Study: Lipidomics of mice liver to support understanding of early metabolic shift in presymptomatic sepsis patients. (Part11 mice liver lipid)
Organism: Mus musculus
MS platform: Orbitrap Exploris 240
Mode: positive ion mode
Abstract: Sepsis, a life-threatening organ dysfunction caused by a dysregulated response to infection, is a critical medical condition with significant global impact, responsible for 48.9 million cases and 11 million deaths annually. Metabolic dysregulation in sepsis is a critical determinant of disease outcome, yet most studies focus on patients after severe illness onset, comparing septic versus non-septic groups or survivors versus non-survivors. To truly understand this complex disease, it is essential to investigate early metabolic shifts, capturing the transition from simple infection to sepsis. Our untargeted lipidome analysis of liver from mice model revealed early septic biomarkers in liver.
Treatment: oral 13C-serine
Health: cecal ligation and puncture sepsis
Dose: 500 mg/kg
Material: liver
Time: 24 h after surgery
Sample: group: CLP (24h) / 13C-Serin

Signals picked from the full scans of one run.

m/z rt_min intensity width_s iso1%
755.554 13.21 4.1e5 9 116
858.244 13.21 3.9e5 5 -
767.316 13.21 3.8e5 8 -
726.201 13.21 3.7e5 5 174
592.566 13.21 3.5e5 3 -
812.722 13.21 3.5e5 8 -
614.484 13.21 3.5e5 8 -
799.464 13.21 3.4e5 11 -
928.678 13.21 3.1e5 3 -
1068.043 13.21 3.1e5 10 -
933.692 13.21 2.8e5 8 -
586.520 13.22 1.1e6 5 44
794.584 13.22 8.6e5 8 -
624.237 13.22 8.0e5 10 51
787.078 13.22 7.5e5 10 -
786.954 13.22 6.1e5 8 -
792.334 13.22 6.1e5 10 107
792.460 13.22 6.1e5 5 -
869.645 13.22 5.5e5 17 -
812.471 13.22 5.4e5 5 -
787.202 13.22 5.1e5 6 -
774.072 13.22 4.9e5 12 -
482.405 13.22 4.8e5 21 -
800.087 13.22 4.8e5 9 -
771.068 13.22 4.4e5 6 -
692.619 13.22 4.3e5 3 -
601.516 13.22 4.2e5 3 -
792.707 13.22 4.1e5 6 -
774.194 13.22 4.0e5 8 -
779.699 13.22 3.7e5 11 -
734.205 13.22 3.6e5 6 -
1111.321 13.22 3.4e5 12 -
992.738 13.22 3.3e5 18 -
540.447 13.22 3.0e5 13 -
794.707 13.22 2.8e5 6 -
809.092 13.23 7.9e5 6 -
789.079 13.23 6.8e5 7 -
769.564 13.23 6.4e5 15 89
757.559 13.23 5.9e5 11 -
767.065 13.23 5.1e5 10 -
